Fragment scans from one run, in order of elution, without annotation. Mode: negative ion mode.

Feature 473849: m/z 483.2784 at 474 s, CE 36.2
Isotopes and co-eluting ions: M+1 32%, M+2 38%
vs (> 50 %): 113.0140 427.2078 448.3004 449.2451 | s (20–50 %): 142.9848 191.9925 240.9561 282.9940 290.9745 300.9533 320.9902 322.9861 329.1858 331.2215 340.9741 369.1655 371.1418 399.2820

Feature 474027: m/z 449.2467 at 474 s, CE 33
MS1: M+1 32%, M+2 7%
vs (> 50 %): 227.1965 | m (5–20 %): 113.0206 224.0606 228.2014 253.2116 449.2463 | w (≤ 5 %): 112.0140 129.0167 133.0090 168.0386 175.0192 228.1736 242.0758 395.1741

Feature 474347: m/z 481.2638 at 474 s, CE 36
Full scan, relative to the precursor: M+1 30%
vs (> 50 %): 115.0736 448.2985 | s (20–50 %): 118.9674 156.1119 172.8583 227.1972 248.9769 299.1984 329.2085 346.9840 381.2594 397.2680 398.2726 399.2860 448.2503 449.2493 | m (5–20 %): 184.9030 298.9778

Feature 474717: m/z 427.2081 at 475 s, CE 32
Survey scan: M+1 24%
vs (> 50 %): 427.2076 | s (20–50 %): 369.1650 | m (5–20 %): 370.1597 | w (≤ 5 %): 118.9892 138.8806 192.9875 213.9904 266.9872 302.9791 318.9758 322.9677 331.2163 340.9809 348.9844 367.1553 369.0951 371.1646 409.0028

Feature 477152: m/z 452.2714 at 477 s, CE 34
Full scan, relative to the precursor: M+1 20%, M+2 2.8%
vs (> 50 %): 227.1958 | m (5–20 %): 224.0654 228.1980 | w (≤ 5 %): 152.9899 168.0388 395.1800

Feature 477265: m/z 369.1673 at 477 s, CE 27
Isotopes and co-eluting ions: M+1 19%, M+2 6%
vs (> 50 %): 369.1681 | w (≤ 5 %): 136.9562 153.0122 161.0841 204.9851 214.9899 259.0942 264.9900 279.9832 280.9706 289.9906 291.9708 302.9747 302.9873 304.9723 328.9810 330.9259 352.9707

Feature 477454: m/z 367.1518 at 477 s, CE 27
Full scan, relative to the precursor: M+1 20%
vs (> 50 %): 367.1498 | m (5–20 %): 149.9942 302.9786 309.0111 319.9786 328.9604 328.9842 | w (≤ 5 %): 152.9870 178.9926 199.8333 237.9951 242.9986 245.9597 260.9691 280.9925 313.1439 351.0099 351.1278

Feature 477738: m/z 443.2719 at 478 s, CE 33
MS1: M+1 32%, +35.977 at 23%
vs (> 50 %): 381.2744 443.2753 | s (20–50 %): 115.0375 126.0266 127.0373 144.0382 357.2384 369.2353 | m (5–20 %): 100.0522 302.9839 340.9760 357.1954 365.2355 369.2593 370.1624 381.2066 382.2750 397.2590

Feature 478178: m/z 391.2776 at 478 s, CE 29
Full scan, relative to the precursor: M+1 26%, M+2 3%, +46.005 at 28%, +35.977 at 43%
vs (> 50 %): 391.2775 | m (5–20 %): 302.9716 345.2733 352.9794 372.9861 | w (≤ 5 %): 226.9889 230.9980 240.9848 242.9824 304.9757 314.9522 324.9863 328.9731 329.2708 334.9836 343.1285 347.2909 374.9626

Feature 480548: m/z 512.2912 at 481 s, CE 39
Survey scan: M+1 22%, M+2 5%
vs (> 50 %): 227.1966 | m (5–20 %): 228.1977 | w (≤ 5 %): 168.0381 224.0627 241.2114

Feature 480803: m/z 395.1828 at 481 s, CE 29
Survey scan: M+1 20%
vs (> 50 %): 395.1798 | m (5–20 %): 232.9835 262.9831 266.9413 316.1835 356.9700 | w (≤ 5 %): 112.9819 113.0197 150.9963 171.9564 228.9850 240.7313 250.9929 268.9701 314.9796 315.9728 330.9888 377.9950

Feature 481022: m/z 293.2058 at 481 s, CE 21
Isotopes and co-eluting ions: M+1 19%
vs (> 50 %): 124.0408 129.0488 248.9889 273.0320 276.9862 293.2061 | s (20–50 %): 182.9719 193.1522 197.1348 204.9897 221.1445 222.9941 228.9873 233.8529 242.9762 255.0027 256.9484 277.2106

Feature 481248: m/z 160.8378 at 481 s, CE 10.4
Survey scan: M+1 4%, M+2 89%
vs (> 50 %): 160.8375 | s (20–50 %): 118.0058 | m (5–20 %): 118.9194 119.0201 142.9163

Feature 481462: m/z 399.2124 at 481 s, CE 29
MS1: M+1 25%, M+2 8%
vs (> 50 %): 399.2140 | w (≤ 5 %): 132.9839 170.9771 171.0659 193.1124 198.9923 224.0173 230.9823 264.9849 265.1332 290.9804 309.9831 317.1499 323.0064 340.9736 374.9826 378.9559 378.9739

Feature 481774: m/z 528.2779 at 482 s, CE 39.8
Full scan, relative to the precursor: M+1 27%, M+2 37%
vs (> 50 %): 253.2110 | s (20–50 %): 254.2147 | m (5–20 %): 224.0641 255.2229 | w (≤ 5 %): 152.9897 168.0376

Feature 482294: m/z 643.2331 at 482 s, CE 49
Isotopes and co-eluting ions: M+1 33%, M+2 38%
vs (> 50 %): 130.9444 132.9886 158.9881 178.9806 198.0256 198.9733 224.9049 304.9827 318.9812 324.9856 366.9839 374.9763 390.9888 399.9270 399.9840 416.9755 457.9980 461.9898

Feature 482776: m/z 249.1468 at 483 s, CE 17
vs (> 50 %): 249.1474 | m (5–20 %): 113.1423 166.9888 205.1496 206.1557 228.9579 228.9757 | w (≤ 5 %): 120.9839 137.0908 152.9830 152.9943 168.8350 189.0166 191.0662 204.9947 207.0847 230.9828 235.1131

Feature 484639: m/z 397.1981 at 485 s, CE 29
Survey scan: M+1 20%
vs (> 50 %): 397.1951 | m (5–20 %): 378.9752 | w (≤ 5 %): 174.1320 186.9792 216.9809 226.0646 237.9441 252.9726 265.9724 266.9716 268.9671 271.0056 279.9384 296.9549 299.0102 318.9746 340.9775 381.1920

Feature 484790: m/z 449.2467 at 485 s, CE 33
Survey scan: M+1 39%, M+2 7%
vs (> 50 %): 227.1962 | m (5–20 %): 113.0202 224.0585 228.2003 253.2115 449.2455 | w (≤ 5 %): 152.9918 168.0360 242.0755

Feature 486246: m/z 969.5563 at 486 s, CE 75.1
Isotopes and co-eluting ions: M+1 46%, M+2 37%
vs (> 50 %): 227.1962 | m (5–20 %): 224.0628 228.1985 | w (≤ 5 %): 279.2278 452.2681

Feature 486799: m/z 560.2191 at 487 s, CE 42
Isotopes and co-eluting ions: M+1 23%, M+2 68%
vs (> 50 %): 277.2091 | s (20–50 %): 168.0365 227.1980 279.2229 318.9752 | m (5–20 %): 127.0332 143.0057 275.1832 314.9814 322.9807 328.9905 336.9836 352.9764 356.9714 358.9630 372.9717 376.9810 390.9698

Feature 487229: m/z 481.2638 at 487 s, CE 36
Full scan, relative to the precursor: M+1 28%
vs (> 50 %): 115.0735 443.2713 448.3013 | s (20–50 %): 113.0376 127.0166 240.9836 256.2288 260.9754 266.9843 278.9785 290.9801 302.9800 328.0059 329.2003 331.1864 381.2717 422.9792 449.2478

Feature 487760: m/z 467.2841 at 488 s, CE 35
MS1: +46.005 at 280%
vs (> 50 %): 225.2180 242.2154 271.2161 331.2213 | s (20–50 %): 154.8099 226.2089 232.9769 241.2066 242.1694 290.9338 290.9799 331.1781 332.2286 364.9766 366.9742 368.0070 408.9704 431.2845

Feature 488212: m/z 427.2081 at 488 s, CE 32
vs (> 50 %): 427.2077 | s (20–50 %): 331.2191 369.1599 | m (5–20 %): 302.9778 340.9781 346.9682 367.1544 370.1714 388.9749 390.9752 | w (≤ 5 %): 258.9943 300.9601 329.2050 340.9512 367.9737 371.1545 390.9380 408.9689

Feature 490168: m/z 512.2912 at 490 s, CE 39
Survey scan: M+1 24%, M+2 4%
vs (> 50 %): 227.1960 | m (5–20 %): 224.0642 228.1989 241.2115 | w (≤ 5 %): 127.0457 152.9928 168.0350 224.0344

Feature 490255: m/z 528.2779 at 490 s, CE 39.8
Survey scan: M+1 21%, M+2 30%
vs (> 50 %): 253.2118 | s (20–50 %): 254.2156 | m (5–20 %): 168.0376 224.0649 | w (≤ 5 %): 152.9864 224.0395 255.2214

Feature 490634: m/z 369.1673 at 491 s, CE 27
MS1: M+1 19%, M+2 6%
vs (> 50 %): 369.1659 | w (≤ 5 %): 110.0485 116.9799 122.0554 196.9797 219.0730 222.9922 228.9850 234.9782 261.0205 264.9792 304.9719 311.0029 326.9724 328.9947 330.9646 330.9911 352.9362

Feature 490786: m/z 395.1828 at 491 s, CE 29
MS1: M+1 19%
vs (> 50 %): 395.1818 | m (5–20 %): 152.9824 175.1695 188.9400 190.9796 221.1111 314.9770 378.9756 378.9944 | w (≤ 5 %): 130.9894 143.8588 169.1911 198.8791 220.9952 228.9803 258.9895 278.9875 349.1011

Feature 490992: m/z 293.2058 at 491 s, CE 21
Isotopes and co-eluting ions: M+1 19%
vs (> 50 %): 114.0997 169.1033 195.1332 228.9884 244.9710 277.2070 293.2054 | s (20–50 %): 128.9934 162.9862 166.9884 182.9860 192.1121 220.1453 223.0437 230.9864 234.9931 253.0104 254.9527

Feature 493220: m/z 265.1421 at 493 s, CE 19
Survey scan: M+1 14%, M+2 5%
vs (> 50 %): 265.1426 | w (≤ 5 %): 102.0891 113.9879 128.9909 158.9215 168.8712 175.1075 178.9667 184.8699 185.8423 209.0018 210.8619 213.9828 216.9856 222.8614 224.9917 228.8849 229.8764

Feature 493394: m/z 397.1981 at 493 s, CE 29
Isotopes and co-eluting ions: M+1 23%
vs (> 50 %): 397.1956 | m (5–20 %): 290.9765 378.9707 | w (≤ 5 %): 144.9681 153.0782 155.9770 222.0954 256.9713 272.9752 274.9740 290.9979 309.9785 313.0025 325.1917 338.9743 340.9776 342.1680 360.9767

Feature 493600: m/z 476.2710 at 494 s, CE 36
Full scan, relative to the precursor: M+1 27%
vs (> 50 %): 253.2113 | s (20–50 %): 279.2264 | m (5–20 %): 152.9914 224.0618 254.2134 280.2303 | w (≤ 5 %): 140.0063 168.0398 196.0309 242.0756 251.1951

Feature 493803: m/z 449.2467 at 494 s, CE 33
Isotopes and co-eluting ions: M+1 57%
vs (> 50 %): 227.1966 | m (5–20 %): 224.0641 253.2097 | w (≤ 5 %): 113.0195 168.0410 228.2007 242.0741 449.2448

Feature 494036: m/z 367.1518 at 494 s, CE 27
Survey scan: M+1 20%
vs (> 50 %): 367.1516 | m (5–20 %): 121.0275 126.8772 130.9878 200.9743 266.9844 275.9967 329.9891 346.9830 348.9699 | w (≤ 5 %): 116.9903 173.9760 178.9588 287.9888 288.9648 308.9752 318.9697 328.9713

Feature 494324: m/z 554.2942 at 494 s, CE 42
vs (> 50 %): 279.2267 | s (20–50 %): 280.2302 | m (5–20 %): 224.0628 225.2167 271.2214 277.2088 | w (≤ 5 %): 168.0386 242.0712 278.2126 390.9700

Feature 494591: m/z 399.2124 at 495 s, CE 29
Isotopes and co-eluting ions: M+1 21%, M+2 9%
vs (> 50 %): 399.2123 | m (5–20 %): 226.9887 290.9861 352.9702 378.9738 380.9765 | w (≤ 5 %): 128.0714 154.9635 172.2030 182.9763 231.1505 235.1613 278.9993 281.9846 316.9985 340.9772 356.9715 360.9823

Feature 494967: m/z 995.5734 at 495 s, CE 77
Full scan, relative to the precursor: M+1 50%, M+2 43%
vs (> 50 %): 227.1957 253.2112 | m (5–20 %): 168.0365 224.0630 228.1997 242.0735 254.2134 279.2239 | w (≤ 5 %): 152.9905 229.1958 241.1918 241.2116 255.2245 280.2336 397.1888 452.2685 478.2870

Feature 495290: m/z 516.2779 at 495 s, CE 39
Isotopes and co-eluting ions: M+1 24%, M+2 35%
vs (> 50 %): 241.2119 | m (5–20 %): 224.0639 242.2147 | w (≤ 5 %): 152.9915 168.0372

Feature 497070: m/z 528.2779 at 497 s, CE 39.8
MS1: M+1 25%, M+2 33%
vs (> 50 %): 253.2117 | m (5–20 %): 224.0636 254.2165 | w (≤ 5 %): 152.9906 168.0376 225.0672 255.2262

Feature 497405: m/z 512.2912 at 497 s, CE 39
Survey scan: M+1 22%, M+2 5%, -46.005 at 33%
vs (> 50 %): 227.1955 | s (20–50 %): 241.2124 | m (5–20 %): 168.0391 224.0635 228.1991 241.1915 | w (≤ 5 %): 152.9882 290.9779 360.9826 374.9823 384.9189

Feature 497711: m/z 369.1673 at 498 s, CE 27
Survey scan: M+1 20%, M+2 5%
vs (> 50 %): 369.1661 | w (≤ 5 %): 111.0622 116.9924 118.9859 156.9875 164.9921 166.8194 183.0110 192.9866 211.1279 221.0775 242.9666 259.0558 288.9829 302.9789 328.9966 329.9826 338.2809

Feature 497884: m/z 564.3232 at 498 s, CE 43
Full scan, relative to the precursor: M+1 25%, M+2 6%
vs (> 50 %): 279.2265 | s (20–50 %): 280.2301 | m (5–20 %): 224.0634 | w (≤ 5 %): 152.9922 168.0392 240.9833 281.2314 343.0334

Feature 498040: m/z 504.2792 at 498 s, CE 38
vs (> 50 %): 227.1966 279.2268 | s (20–50 %): 228.1999 280.2299 | m (5–20 %): 152.9917 168.0397 224.0645 229.2024 242.0728 | w (≤ 5 %): 108.9892 230.1833 352.9757

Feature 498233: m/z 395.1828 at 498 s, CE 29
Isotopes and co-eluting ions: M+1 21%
vs (> 50 %): 395.1815 | m (5–20 %): 135.0387 207.0095 288.9823 328.9728 378.9703 | w (≤ 5 %): 108.9881 113.0345 173.0811 221.9422 254.9921 309.0049 336.9839 343.2057 353.2901 356.9649 369.2725 371.2897

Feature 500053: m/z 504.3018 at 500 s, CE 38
vs (> 50 %): 279.2270 | s (20–50 %): 227.1961 | m (5–20 %): 168.0377 224.0621 228.1996 280.2301 | w (≤ 5 %): 152.9934 242.0753 244.2006 253.2164 340.9698 354.9753

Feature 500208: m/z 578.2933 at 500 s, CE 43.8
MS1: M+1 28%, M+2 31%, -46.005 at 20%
vs (> 50 %): 303.2261 | s (20–50 %): 304.2302 | m (5–20 %): 112.9786 152.9902 168.0381 191.1042 205.1905 224.0388 224.0657 242.0650 259.2391 | w (≤ 5 %): 119.0820 203.1741 257.2206 259.2201 346.9745 392.9409 414.8896

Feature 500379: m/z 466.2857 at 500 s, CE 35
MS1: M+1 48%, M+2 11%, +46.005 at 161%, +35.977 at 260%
vs (> 50 %): 241.2114 | s (20–50 %): 331.2218 | m (5–20 %): 224.0642 242.0762 242.2139 332.2250 | w (≤ 5 %): 102.9963 168.0314 228.9883 243.2203 278.9746 282.9876 304.9873 331.1745 431.3100

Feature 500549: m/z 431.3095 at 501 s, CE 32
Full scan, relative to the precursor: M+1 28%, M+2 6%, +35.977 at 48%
vs (> 50 %): 331.2201 | s (20–50 %): 332.2249 | m (5–20 %): 431.3101 | w (≤ 5 %): 130.9918 140.0008 198.9925 218.9755 313.2124 314.9711 346.9830 364.9635

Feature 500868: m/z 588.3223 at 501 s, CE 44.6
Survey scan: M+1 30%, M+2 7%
vs (> 50 %): 303.2248 | s (20–50 %): 168.0387 224.0659 304.2288 | m (5–20 %): 152.9914 160.8365 162.8348 205.1794 219.0390 240.9839 242.0753 259.2361 290.9753 304.1860 336.9646 366.9744 393.9972 402.9704

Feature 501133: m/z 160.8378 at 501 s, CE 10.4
vs (> 50 %): 160.8379 | m (5–20 %): 118.0276

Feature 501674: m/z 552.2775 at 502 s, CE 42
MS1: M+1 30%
vs (> 50 %): 279.2271 | m (5–20 %): 224.0631 280.2303 | w (≤ 5 %): 152.9915 168.0387 242.0730 277.2100

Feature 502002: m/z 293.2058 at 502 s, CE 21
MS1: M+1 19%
vs (> 50 %): 183.0083 | m (5–20 %): 141.1230 156.9825 166.9868 183.0341 184.0102 197.0228 198.0310 212.0436 216.9850 222.9937 234.9762 242.9821 249.1812 257.2079 266.9786 272.9947 277.1838

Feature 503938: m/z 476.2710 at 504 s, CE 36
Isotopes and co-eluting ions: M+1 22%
vs (> 50 %): 253.2120 279.2278 | m (5–20 %): 152.9914 196.0264 224.0653 254.2142 255.2253 280.2317 | w (≤ 5 %): 140.0058 168.0392 242.0767 280.1933 281.2314 397.2650

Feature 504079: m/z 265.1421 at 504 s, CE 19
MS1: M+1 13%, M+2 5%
vs (> 50 %): 265.1424 | m (5–20 %): 203.8297 | w (≤ 5 %): 114.9976 116.9893 155.1342 164.9956 176.9695 178.9771 184.8525 185.8705 201.8264 216.9811 218.0126 222.8929 232.8476 244.9754 247.8385 248.9614

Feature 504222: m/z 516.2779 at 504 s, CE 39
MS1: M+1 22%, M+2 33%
vs (> 50 %): 241.2119 | m (5–20 %): 224.0624 242.2135 | w (≤ 5 %): 243.2174

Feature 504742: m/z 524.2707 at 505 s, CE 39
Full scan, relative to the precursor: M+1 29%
vs (> 50 %): 241.2121 253.2116 | m (5–20 %): 168.0384 224.0648 242.2121 303.2240 | w (≤ 5 %): 140.0078 152.9903 196.0337

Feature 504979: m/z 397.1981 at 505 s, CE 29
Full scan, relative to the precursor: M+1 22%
vs (> 50 %): 397.1963 | m (5–20 %): 325.2032 330.9893 378.9801 | w (≤ 5 %): 123.0801 164.0771 173.0186 188.9741 198.9781 249.0110 254.9997 270.9468 298.9874 320.9684 328.9774 339.0004 368.1855 369.9828

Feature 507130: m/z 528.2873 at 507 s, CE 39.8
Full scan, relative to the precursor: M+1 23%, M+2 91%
vs (> 50 %): 253.2119 255.2276 | m (5–20 %): 152.9924 168.0377 224.0623 254.2151 256.2305 | w (≤ 5 %): 303.2289

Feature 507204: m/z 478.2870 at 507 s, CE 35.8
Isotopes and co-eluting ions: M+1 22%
vs (> 50 %): 253.2120 255.2274 | m (5–20 %): 168.0390 224.0653 254.2132 256.2303 | w (≤ 5 %): 152.9919 169.0377 224.0390 242.0742 253.1642 281.2249

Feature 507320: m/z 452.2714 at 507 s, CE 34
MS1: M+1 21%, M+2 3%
vs (> 50 %): 227.1967 255.2286 | s (20–50 %): 256.2285 | m (5–20 %): 140.0096 196.0338 228.1999 | w (≤ 5 %): 139.9920 152.9928 186.9995 224.0633 246.9770 280.9427 290.9697 340.9774 346.9713 364.8962 367.9718 415.2086

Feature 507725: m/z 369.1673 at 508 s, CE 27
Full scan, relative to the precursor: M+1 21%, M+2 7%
vs (> 50 %): 369.1672 | m (5–20 %): 302.9819 | w (≤ 5 %): 116.8800 130.0053 164.1000 180.9852 216.9855 219.0009 242.9767 244.9885 256.9762 268.9829 271.0164 274.0117 284.9295 312.9715 326.2312 350.9857

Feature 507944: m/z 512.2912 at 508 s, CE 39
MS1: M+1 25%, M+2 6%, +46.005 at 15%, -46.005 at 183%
vs (> 50 %): 227.1954 241.2116 | s (20–50 %): 224.0649 | m (5–20 %): 112.9828 168.0366 227.1549 228.2002 242.0717 | w (≤ 5 %): 132.9840 176.0252 180.9630 204.9889 216.9705 241.1693 256.2275 305.9708 364.9760 434.9786

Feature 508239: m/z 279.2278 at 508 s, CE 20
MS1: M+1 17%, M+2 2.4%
vs (> 50 %): 279.2252 | m (5–20 %): 121.0611 128.9946 155.0232 166.9794 167.0245 168.9922 194.9818 195.0383 240.9837 241.0056 242.9819 260.9781 260.9980 | w (≤ 5 %): 180.9847 220.9824 222.9605 231.0022

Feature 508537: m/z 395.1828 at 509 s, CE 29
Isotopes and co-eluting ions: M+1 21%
vs (> 50 %): 395.1825 | m (5–20 %): 101.0579 135.0033 143.8596 237.8746 264.9876 272.9828 314.9917 316.9810 325.2103 328.9753 341.2346 343.2141 356.9751 358.9682 376.9810 377.2312 378.9676

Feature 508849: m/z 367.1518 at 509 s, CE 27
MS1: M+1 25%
vs (> 50 %): 367.1502 | m (5–20 %): 178.9900 192.9674 214.9802 240.9819 249.1428 254.9703 278.9776 288.9173 288.9824 327.9851 328.9864 337.2708 348.9179 | w (≤ 5 %): 216.9814 224.1014 318.9753 348.9805

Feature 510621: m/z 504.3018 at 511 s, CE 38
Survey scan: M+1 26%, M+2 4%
vs (> 50 %): 279.2267 | s (20–50 %): 280.2303 | m (5–20 %): 152.9892 168.0384 224.0614 | w (≤ 5 %): 120.9232 242.0764

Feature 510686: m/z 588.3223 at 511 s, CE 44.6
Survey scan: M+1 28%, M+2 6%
vs (> 50 %): 303.2247 | s (20–50 %): 224.0641 | m (5–20 %): 127.0687 152.9902 168.0391 194.0534 206.1982 242.0567 259.2386 260.2464 265.0075 304.2307 305.2377 328.9776 | w (≤ 5 %): 121.0994 137.0949 231.2082 480.9777

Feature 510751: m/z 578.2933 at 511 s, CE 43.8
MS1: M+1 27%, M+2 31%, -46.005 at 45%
vs (> 50 %): 303.2283 | s (20–50 %): 224.0641 304.2305 | m (5–20 %): 152.9915 168.0388 242.0758 259.2375 | w (≤ 5 %): 104.9690 135.0273 152.9774 177.1657 217.1889 225.0604 226.0607 231.1995 260.2389 303.1720 420.9544

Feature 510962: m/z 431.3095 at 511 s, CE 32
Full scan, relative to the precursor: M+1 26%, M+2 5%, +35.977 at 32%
vs (> 50 %): 331.2205 | s (20–50 %): 332.2262 | m (5–20 %): 431.3099 | w (≤ 5 %): 145.0958 147.1938 152.9884 166.9974 171.1261 228.9811 266.9818 279.2289 288.9759 313.2111 334.2223 341.9692 352.9814 364.9762 410.9764

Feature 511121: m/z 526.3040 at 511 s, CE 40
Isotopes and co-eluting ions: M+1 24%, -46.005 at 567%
vs (> 50 %): 253.2121 255.2276 | s (20–50 %): 224.0647 241.2122 | m (5–20 %): 152.9902 168.0387 254.2155 303.2255 | w (≤ 5 %): 225.0694 241.1785 242.0733 242.2124 304.2304

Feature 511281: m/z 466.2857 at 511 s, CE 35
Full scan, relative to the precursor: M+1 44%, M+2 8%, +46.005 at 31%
vs (> 50 %): 241.2114 | s (20–50 %): 331.2223 | m (5–20 %): 224.0607 242.2120 332.2259 431.3038 | w (≤ 5 %): 152.9906 168.0389 168.0707 169.0334 191.0528 243.2163 278.9835 330.1680 332.1988 333.2180 364.9564

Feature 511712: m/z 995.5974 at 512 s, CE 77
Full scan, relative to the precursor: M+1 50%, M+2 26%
vs (> 50 %): 255.2264 279.2269 280.2301 | s (20–50 %): 196.0304 303.2265 | m (5–20 %): 140.0089 168.0389 197.0299 214.0453 227.1954 241.2110 253.2102 256.2301 281.2411 304.2294 | w (≤ 5 %): 224.0643 259.2395 282.2422

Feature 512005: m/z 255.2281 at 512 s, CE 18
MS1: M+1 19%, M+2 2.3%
vs (> 50 %): 255.2273 | m (5–20 %): 104.9916 105.0616 174.9696 205.0060 207.9766 211.1997 228.9777 | w (≤ 5 %): 130.9877 170.9806 178.9858 190.9792 192.9671 201.8265 204.9804 209.0980 211.1586 236.9756

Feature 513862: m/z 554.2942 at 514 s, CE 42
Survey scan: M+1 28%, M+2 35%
vs (> 50 %): 279.2284 | m (5–20 %): 224.0643 280.2302 | w (≤ 5 %): 168.0387 242.0746 281.2393

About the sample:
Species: Homo sapiens
Instrument: Agilent 6550 QTOF
Method: RPLC negative mode
Clinical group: unexplained infertility
Material: follicular fluid
Run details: sample source: Follicular fluid; fertility status: UI
Dataset: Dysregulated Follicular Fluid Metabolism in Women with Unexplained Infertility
